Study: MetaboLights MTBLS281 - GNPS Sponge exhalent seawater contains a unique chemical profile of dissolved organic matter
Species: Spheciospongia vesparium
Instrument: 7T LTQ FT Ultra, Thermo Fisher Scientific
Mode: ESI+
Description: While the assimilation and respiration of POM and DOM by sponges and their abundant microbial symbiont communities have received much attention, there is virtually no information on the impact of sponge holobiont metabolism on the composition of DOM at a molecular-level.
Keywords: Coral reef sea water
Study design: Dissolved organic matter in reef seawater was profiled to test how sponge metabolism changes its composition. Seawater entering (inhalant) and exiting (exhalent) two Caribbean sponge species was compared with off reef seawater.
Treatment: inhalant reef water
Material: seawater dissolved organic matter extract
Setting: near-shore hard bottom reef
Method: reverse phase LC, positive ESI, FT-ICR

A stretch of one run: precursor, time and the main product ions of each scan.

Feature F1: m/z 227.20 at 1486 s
m/z 212.003;94 211.141;29 210.167;81 209.087;999 200.179;34 199.186;117 191.123;230 186.939;60 186.101;31 185.036;113 183.134;49 181.124;97 176.905;30 168.148;136 167.022;43 165.121;44 163.111;33 158.985;172 157.155;53 146.083;26 127.119;44 113.150;26.

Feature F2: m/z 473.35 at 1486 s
m/z 456.336;215 455.154;496 454.385;102 445.197;58 437.446;39 431.316;917 430.331;104 429.165;95 427.251;47 413.254;999 411.358;87 409.023;44 402.167;43 389.447;43 371.150;72 361.283;59 357.283;49 312.373;56 302.352;145 295.042;57 279.254;50 274.203;38.

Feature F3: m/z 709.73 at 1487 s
m/z 700.114;815 692.088;699 691.302;999 686.504;209 666.086;375 665.060;505 663.208;526 632.065;252 631.464;172 630.419;201 596.390;490 590.010;239 588.183;340 573.243;350 564.560;382 507.346;386 481.999;186 458.947;367 427.407;297 389.338;173 375.388;536 335.178;502.

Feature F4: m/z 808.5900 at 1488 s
m/z 806.387;221 791.268;615 790.613;308 790.111;424 764.313;486 748.373;228 746.565;336 741.031;407 728.141;480 632.119;521 601.446;999 584.029;149 537.326;579 475.041;356 411.215;874 395.967;246 375.341;286.

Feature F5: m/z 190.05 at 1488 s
m/z 175.066;78 174.150;179 173.161;559 172.037;718 162.924;81 162.023;513 161.116;119 148.984;999 148.134;765 146.922;375 144.948;125 144.143;58 133.914;67 131.175;65 127.897;120 123.091;70 120.991;159 120.034;48 118.138;79 113.119;51 107.878;176 68.950;84.

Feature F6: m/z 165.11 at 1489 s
m/z 147.973;999 146.979;133 137.048;75 133.142;31 124.103;480 123.072;173 121.986;26 121.157;28 119.988;29 108.935;77 107.986;22 107.079;21 95.080;45 82.962;275 81.082;27 58.990;31.

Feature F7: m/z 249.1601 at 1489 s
m/z 240.191;70 232.071;213 231.068;999 220.934;65 219.049;50 216.858;35 212.979;123 207.132;97 206.039;46 205.020;144 203.059;104 193.247;127 190.212;106 189.118;41 179.031;80 178.128;36 177.029;117 176.102;88 174.074;36 166.186;42 138.134;54 124.039;43.

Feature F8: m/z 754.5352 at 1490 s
m/z 726.646;14 718.602;20 709.986;15 696.814;14 695.393;999 687.053;19 671.962;26 638.916;16 637.423;26 627.990;10 571.404;299 549.482;30 441.315;14 383.141;14 227.085;11.

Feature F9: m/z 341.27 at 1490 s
m/z 327.122;85 326.056;208 324.193;240 323.153;999 314.116;93 313.190;172 305.023;127 300.122;75 299.188;143 298.305;78 297.027;114 296.106;51 295.261;190 285.106;62 284.199;80 282.251;126 281.209;132 268.271;56 267.204;80 254.230;53 253.093;70 174.003;51.

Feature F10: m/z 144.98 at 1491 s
m/z 128.014;224 127.042;999 126.116;279 115.027;26 112.969;25 103.018;79 102.136;156 99.046;578 97.907;103 96.958;84 88.027;133 87.040;44 84.934;568 82.953;55 70.990;123 59.008;83.

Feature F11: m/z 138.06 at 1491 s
m/z 121.063;129 120.038;236 111.000;26 109.999;171 95.882;999 81.880;23 56.033;69.

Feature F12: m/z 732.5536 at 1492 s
m/z 723.705;446 714.351;999 713.769;271 704.723;404 688.859;84 652.128;126 616.776;82 616.034;154 576.912;191 538.203;103 478.388;91 476.456;272 456.319;455 439.069;146 401.362;103 386.865;152 382.122;93 378.259;676 356.253;151 343.407;180 322.247;174 302.201;84.

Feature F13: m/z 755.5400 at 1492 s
m/z 737.509;52 736.895;19 726.969;37 719.139;26 714.776;40 696.300;999 695.401;55 688.211;33 686.860;57 655.385;30 626.067;29 594.540;44 572.353;105 571.616;25 570.339;95 550.583;27 535.007;28 498.553;31 372.215;50 360.170;25 272.151;25 271.205;20.

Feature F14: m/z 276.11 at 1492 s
m/z 261.150;45 259.320;135 258.087;999 248.240;182 246.190;69 244.259;82 234.858;47 234.224;198 232.201;131 231.050;54 230.095;218 228.180;43 217.061;126 216.199;97 214.900;40 204.202;45 191.161;41 190.146;96 188.149;75 186.187;66 176.030;42 163.101;38.

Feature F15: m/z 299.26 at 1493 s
m/z 282.066;147 281.139;999 272.201;83 271.164;62 270.187;26 269.279;27 267.054;32 263.107;37 257.249;72 256.096;28 255.140;44 254.146;55 252.987;65 241.204;27 240.169;44 239.242;34 226.228;26 221.229;25 203.155;40 175.020;28 173.161;25 147.064;32.

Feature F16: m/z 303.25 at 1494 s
m/z 285.999;192 285.121;999 276.310;27 275.189;46 270.985;24 261.114;52 260.079;47 259.204;58 258.196;44 257.063;47 247.907;27 245.995;28 244.957;31 243.084;28 230.188;33 229.006;25 217.129;26 214.110;24 204.101;21 190.198;26 187.172;31 149.026;22.

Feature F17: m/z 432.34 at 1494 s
m/z 429.817;35 415.227;225 414.150;999 413.248;33 408.913;35 405.062;120 403.953;60 396.201;85 391.094;181 390.295;48 389.335;51 388.211;30 386.416;77 376.069;76 373.048;40 372.266;63 370.311;37 347.273;34 346.388;31 276.146;37 265.193;56 219.142;70.

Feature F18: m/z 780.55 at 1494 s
m/z 762.360;220 740.903;309 736.231;116 735.153;116 723.944;115 722.767;203 721.396;999 683.188;115 675.698;63 664.901;123 662.262;101 597.398;171 596.583;139 515.705;59 514.506;183 452.284;104 449.125;166 448.427;120 441.252;149 417.123;70 363.001;90 338.315;140.

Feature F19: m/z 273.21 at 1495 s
m/z 259.049;91 257.226;13 256.161;100 255.041;235 245.035;122 241.052;999 232.040;16 231.124;20 229.901;25 229.021;17 228.191;24 227.163;42 216.888;97 213.883;33 204.130;28 201.180;23 199.967;23 199.034;540 189.197;19 184.981;88 177.121;31 114.129;23.

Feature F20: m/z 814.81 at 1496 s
m/z 791.789;309 773.302;167 770.213;34 767.753;95 756.338;999 755.406;205 754.270;757 734.132;89 733.209;310 708.525;57 687.461;201 664.280;90 654.444;225 596.038;64 513.913;85 492.068;134 402.280;47 372.083;19 358.177;199 343.122;99.

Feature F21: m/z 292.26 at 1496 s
m/z 277.143;23 275.071;123 274.167;243 265.239;19 264.165;49 262.085;31 256.145;27 250.284;40 249.124;19 248.113;59 247.112;64 246.163;36 234.155;31 233.141;31 232.104;34 228.179;20 224.267;19 219.135;999 205.871;19 157.905;20 149.867;20 140.108;21.

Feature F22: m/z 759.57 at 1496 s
m/z 741.776;91 741.214;999 726.898;213 715.343;291 701.238;253 678.953;202 677.015;170 656.837;96 655.279;117 643.306;524 638.258;223 606.865;96 570.195;95 553.115;152 548.541;90 505.551;295 469.929;187 456.097;145 400.195;106 397.106;148 283.103;166 259.991;150.

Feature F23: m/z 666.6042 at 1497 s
m/z 649.619;301 648.086;385 638.702;559 630.151;519 623.295;999 617.420;271 609.740;278 605.475;323 604.431;343 598.902;586 584.725;500 578.356;280 539.104;373 534.173;377 529.374;239 526.534;350 461.157;434 415.042;483 387.272;711 378.236;255 323.398;258 247.061;496.

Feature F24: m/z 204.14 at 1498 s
m/z 204.138;999 189.056;130 187.117;59 185.992;819 177.198;12 176.044;66 168.006;284 163.040;26 161.994;22 161.095;12 158.081;14 148.047;18 147.058;11 145.134;13 144.074;30 137.955;113 136.123;20 135.017;14 125.927;596 121.922;19 120.951;11.

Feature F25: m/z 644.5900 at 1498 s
m/z 627.956;482 627.064;457 626.434;298 616.235;999 613.478;653 608.335;636 601.230;623 600.142;507 599.102;233 577.716;386 534.281;244 513.029;468 478.242;299 476.992;354 428.898;362 426.342;296 414.370;354 413.119;225 325.173;301 311.090;246 275.168;333 216.911;323.

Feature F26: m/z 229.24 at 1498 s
m/z 215.060;75 214.208;209 212.206;109 210.976;999 202.192;58 201.202;161 193.204;90 188.935;33 187.920;163 187.184;137 186.124;69 182.958;60 169.054;44 159.122;52 157.177;34 147.070;30 145.117;40 142.173;46 141.074;53 116.098;48 103.021;28 82.922;31.

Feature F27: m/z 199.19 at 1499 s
m/z 185.124;111 184.192;216 182.186;157 180.994;999 171.059;461 157.061;459 153.097;274 143.119;126 138.981;243 125.047;170 122.083;180 120.962;406 115.002;200 114.028;121 107.982;149 97.888;184 97.050;243 96.038;162 92.972;128 82.936;328 80.976;495 68.916;136.

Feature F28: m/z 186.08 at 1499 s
m/z 171.051;23 169.188;26 168.049;999 158.163;88 156.092;13 154.071;15 146.187;11 144.005;279 141.993;15 140.031;95 137.886;87 130.061;53 127.108;122 125.991;226 116.144;35 112.040;18 110.037;16 109.119;37 96.039;11 88.037;28 60.040;56 57.037;15.

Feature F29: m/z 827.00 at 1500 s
m/z 809.904;262 809.029;999 808.108;434 793.254;806 791.480;531 783.427;264 781.701;248 758.696;210 724.539;264 700.826;559 699.697;331 690.288;223 615.291;234 577.343;453 510.412;678 501.081;839 484.317;533 477.500;350 463.310;466 461.263;353 447.167;225 414.151;248.

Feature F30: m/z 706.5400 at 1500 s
m/z 688.320;999 678.214;461 668.449;444 662.566;639 661.957;242 660.299;658 649.913;232 648.205;722 644.075;279 627.247;614 618.311;477 608.585;263 561.235;660 542.288;234 521.144;292 518.255;346 466.956;249 432.261;455 419.354;647 413.296;470 404.078;434 364.035;385.

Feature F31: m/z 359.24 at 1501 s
m/z 342.067;223 341.095;999 340.254;39 332.220;50 331.272;55 323.184;49 318.180;62 317.154;64 316.354;43 315.229;123 313.062;93 301.269;62 295.275;84 291.031;54 288.358;45 281.240;86 268.302;51 250.128;58 245.027;44 233.207;37 212.932;45 204.077;36.

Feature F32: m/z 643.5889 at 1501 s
m/z 626.064;240 625.226;999 614.991;164 606.520;343 600.268;610 599.207;666 585.639;219 583.905;284 575.246;249 567.042;233 564.936;193 545.181;187 544.307;168 541.792;521 525.457;197 440.671;252 439.995;153 423.496;218 408.981;265 396.891;225 337.377;195 284.142;264.

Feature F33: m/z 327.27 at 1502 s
m/z 318.814;47 310.193;194 309.169;999 300.135;38 295.290;91 291.073;92 285.277;51 284.033;77 283.229;45 281.195;125 271.106;34 270.312;49 268.040;158 249.252;120 233.206;38 229.208;33 227.085;47 213.177;61 210.998;52 183.029;43 175.906;48 175.093;69.

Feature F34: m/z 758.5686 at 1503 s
m/z 741.503;182 740.351;999 739.037;116 735.114;270 719.781;129 715.457;186 714.616;174 713.137;213 696.007;143 683.502;100 671.340;278 639.044;124 608.361;110 565.312;205 553.988;144 514.196;213 485.406;209 475.196;134 397.283;124 354.362;117 316.989;153 282.292;155.

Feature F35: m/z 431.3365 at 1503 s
m/z 414.307;138 413.257;999 412.653;41 404.278;54 403.113;40 396.168;44 394.991;58 389.394;65 388.182;40 387.395;45 386.269;34 385.012;81 372.985;44 372.277;33 370.988;26 367.323;25 352.358;35 343.930;26 334.270;43 313.249;34 307.274;30 220.063;24.

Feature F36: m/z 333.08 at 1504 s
m/z 317.109;77 316.289;119 315.193;999 314.155;176 305.272;143 304.257;72 301.268;74 297.268;63 289.211;70 288.059;66 287.077;138 275.908;73 274.076;95 273.308;61 272.725;53 272.127;101 271.053;81 259.090;83 208.932;129 193.151;89 165.006;59 151.194;67.

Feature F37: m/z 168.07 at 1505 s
m/z 150.107;687 139.873;147 137.953;439 137.000;30 136.074;28 132.035;12 126.954;141 125.978;999 124.971;69 123.971;267 122.866;19 109.026;124 97.928;41 96.064;31 85.001;13 69.905;20 60.086;19.

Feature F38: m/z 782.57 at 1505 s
m/z 765.346;819 764.368;283 750.289;368 747.430;498 739.349;499 736.359;232 735.328;626 710.350;635 708.591;343 701.699;317 693.372;238 666.311;760 661.807;999 599.431;546 527.305;484 519.360;261 478.146;438 460.279;551 408.338;338 399.319;590 386.223;534 374.195;199.

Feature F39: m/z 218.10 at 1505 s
m/z 203.158;68 201.146;176 200.029;999 190.145;100 189.227;46 185.965;357 178.196;40 177.051;92 176.020;316 175.218;71 173.154;35 172.173;94 168.017;387 163.203;44 155.820;35 148.959;32 143.888;35 136.029;80 126.142;184 114.134;33 112.136;52 102.951;27.

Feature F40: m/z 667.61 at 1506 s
m/z 650.212;999 649.179;861 636.160;555 632.256;406 631.112;314 623.412;494 621.149;580 609.768;245 595.328;212 587.227;209 585.335;248 581.196;168 560.411;224 491.309;218 485.204;145 465.975;189 450.545;227 433.030;162 421.479;166 414.091;249 389.366;394 278.033;284.

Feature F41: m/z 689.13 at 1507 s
m/z 675.500;167 672.271;191 671.280;999 670.109;290 656.449;254 653.384;288 646.071;329 644.866;390 644.339;181 642.992;932 626.543;480 621.132;218 607.074;188 547.307;300 518.451;116 514.314;165 468.230;144 455.457;259 436.671;249 433.917;189 410.817;288 263.105;114.

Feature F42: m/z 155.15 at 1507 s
m/z 138.014;97 137.074;296 127.003;78 126.073;38 123.075;68 112.912;156 112.001;36 108.912;47 98.024;38 84.901;18 82.033;33 72.895;999.

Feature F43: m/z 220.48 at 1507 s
m/z 204.060;289 203.006;543 202.053;999 193.142;168 192.201;259 189.998;103 179.068;277 178.092;193 177.036;173 176.062;163 175.164;46 174.084;70 165.110;43 164.020;90 162.013;47 161.089;72 159.981;54 150.096;50 141.956;69 136.124;112 135.041;48 126.147;53.

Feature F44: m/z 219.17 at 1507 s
m/z 204.019;31 203.112;999 202.095;148 201.015;192 191.955;32 191.189;83 189.208;68 188.107;36 187.096;45 178.130;43 177.178;127 176.211;82 175.108;55 174.118;44 173.073;29 162.008;41 160.050;38 145.086;20 132.876;28 126.928;32 119.096;32 95.059;25.

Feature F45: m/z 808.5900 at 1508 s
m/z 790.309;999 781.280;457 771.799;506 764.198;215 746.143;121 629.376;78 618.202;130 551.392;919 545.167;54 510.167;343 507.198;128 505.000;45 497.209;135 479.334;153 469.355;730 446.119;139 431.460;134 387.292;69 362.201;83 325.366;114 310.239;391 297.361;258.

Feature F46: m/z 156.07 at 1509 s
m/z 138.994;20 137.945;999 120.912;29 115.050;55 113.957;560 112.839;69 111.124;17 109.944;204 98.076;19 97.069;81 95.943;157 81.914;15 73.961;62 73.017;225 72.074;41 59.963;67.

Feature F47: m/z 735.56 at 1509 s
m/z 718.037;987 717.287;999 716.641;474 707.375;276 699.430;276 692.813;383 692.062;454 689.591;333 676.283;269 667.249;251 662.389;631 654.153;296 606.931;649 605.072;301 599.061;277 550.400;279 503.367;261 496.291;192 460.035;214 419.168;394 328.343;317 317.991;331.

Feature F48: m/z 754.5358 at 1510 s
m/z 736.083;48 712.151;12 710.471;30 708.989;33 702.061;21 695.373;999 693.014;25 688.298;17 656.811;14 630.168;14 571.398;206 549.591;17 546.139;13 478.287;21 476.837;20 460.416;28 406.326;22 393.405;13 375.307;12 333.150;18.

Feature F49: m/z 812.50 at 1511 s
m/z 795.397;91 794.559;137 793.994;64 776.473;72 768.127;134 766.301;64 754.840;355 754.212;999 740.282;71 725.087;44 588.706;51 584.943;37 579.223;95 575.207;89 566.739;59 452.227;137 448.043;87 436.908;80 430.327;37 382.149;40 374.323;37 356.286;90.

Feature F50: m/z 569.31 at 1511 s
m/z 552.200;428 551.115;999 534.232;168 533.478;168 532.937;272 526.177;282 525.163;551 524.442;290 522.819;448 510.337;335 493.222;196 488.922;390 486.398;223 481.164;260 468.929;230 442.199;273 433.308;186 425.101;222 423.030;183 405.269;190 400.168;226 325.068;330.

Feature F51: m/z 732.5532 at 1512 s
m/z 715.012;530 714.225;999 669.260;162 662.448;99 645.035;114 632.287;124 628.299;95 616.907;126 613.946;161 606.824;132 587.711;66 578.286;63 548.944;141 496.479;797 486.666;124 476.240;134 468.217;376 454.695;67 391.215;66 373.295;62 314.237;201 298.054;82.

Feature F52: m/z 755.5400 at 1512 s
m/z 738.065;64 736.770;115 724.286;24 717.303;89 716.081;39 699.213;86 696.428;999 695.395;394 691.973;62 687.678;27 669.342;25 621.780;23 618.986;32 572.476;213 571.244;94 506.336;40 458.203;23 456.664;23 391.378;48 350.241;26 334.118;30 315.121;32.

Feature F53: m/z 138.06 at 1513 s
m/z 122.917;10 121.077;370 119.897;155 108.902;70 96.925;195 95.960;999 92.868;24.

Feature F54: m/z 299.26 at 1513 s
m/z 290.044;71 282.201;275 281.101;999 272.065;46 271.194;111 270.064;60 258.080;125 257.080;54 256.080;154 255.047;62 254.169;84 245.247;64 241.160;53 240.174;86 239.217;96 228.234;69 227.198;39 225.077;41 213.023;98 211.813;40 203.236;57 196.026;41.

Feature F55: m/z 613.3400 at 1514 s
m/z 604.433;232 596.214;303 595.677;575 595.011;999 586.390;229 577.310;326 571.365;217 569.449;777 567.061;885 554.668;277 545.328;212 533.231;261 517.151;213 515.469;361 493.182;251 427.150;281 406.991;368 402.469;213 391.163;258 380.997;228 357.018;516 345.222;296.

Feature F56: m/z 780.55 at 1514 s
m/z 763.009;77 762.244;333 744.207;237 721.400;999 720.328;69 692.222;84 684.082;57 654.338;51 653.366;72 617.248;124 616.585;46 597.445;168 593.879;108 544.200;46 532.116;55 499.149;143 491.242;147 486.168;63 451.208;42 450.291;56 393.348;85 349.356;91.

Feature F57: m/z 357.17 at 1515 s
m/z 341.318;147 340.290;199 339.150;979 338.295;313 330.294;94 329.223;151 325.251;120 322.242;137 316.087;90 315.096;599 314.240;173 313.212;260 312.056;194 310.977;103 301.108;999 287.026;93 284.195;169 283.310;92 257.078;100 228.015;90 226.140;106 216.004;111.

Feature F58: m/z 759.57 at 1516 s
m/z 743.167;768 742.588;554 741.324;566 722.754;812 702.124;417 701.402;512 644.447;434 624.307;455 593.148;429 592.036;453 586.066;600 569.172;507 524.239;487 510.310;385 505.145;411 498.433;464 473.238;439 443.520;835 409.246;425 406.227;999 395.035;964 379.339;683.

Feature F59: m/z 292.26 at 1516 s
m/z 277.225;15 275.148;112 274.116;259 265.239;39 264.148;47 263.156;19 256.247;22 251.101;14 248.256;40 247.225;33 246.279;52 244.112;14 237.170;30 234.185;23 233.223;49 232.037;44 222.061;23 219.110;999 218.120;14 193.086;15 175.151;13 164.086;14.

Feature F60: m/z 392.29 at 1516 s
m/z 375.220;514 374.242;999 365.243;103 364.335;150 362.129;145 357.168;145 355.896;302 351.130;91 350.154;97 348.895;114 348.129;210 346.264;153 345.742;96 333.088;256 332.104;152 304.185;219 280.023;119 279.049;157 266.326;99 261.318;219 187.086;90 148.961;603.

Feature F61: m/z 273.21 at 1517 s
m/z 258.882;120 255.997;127 255.136;457 246.266;65 245.121;128 244.206;34 242.017;39 241.078;999 231.910;34 231.090;148 229.941;30 227.989;48 227.031;94 215.215;65 214.154;118 212.958;40 198.936;487 189.238;33 185.159;29 177.049;48 175.040;85 159.943;36.

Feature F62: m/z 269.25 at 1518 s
m/z 254.171;67 251.978;159 251.025;725 242.188;61 241.266;205 237.178;999 233.154;125 227.015;171 226.085;132 224.137;75 223.160;80 219.200;489 213.077;97 209.126;73 199.202;78 194.927;273 187.113;100 185.046;127 157.139;62 149.056;70 137.122;88 134.882;76.

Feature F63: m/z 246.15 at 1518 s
m/z 246.152;999 231.278;16 229.234;109 227.963;302 218.109;87 215.086;97 214.139;38 204.075;84 203.147;20 202.216;76 200.172;20 190.211;35 188.044;28 187.048;34 186.061;56 177.921;13 174.113;28 168.162;20 149.042;19 147.947;17 133.149;28 95.072;29.
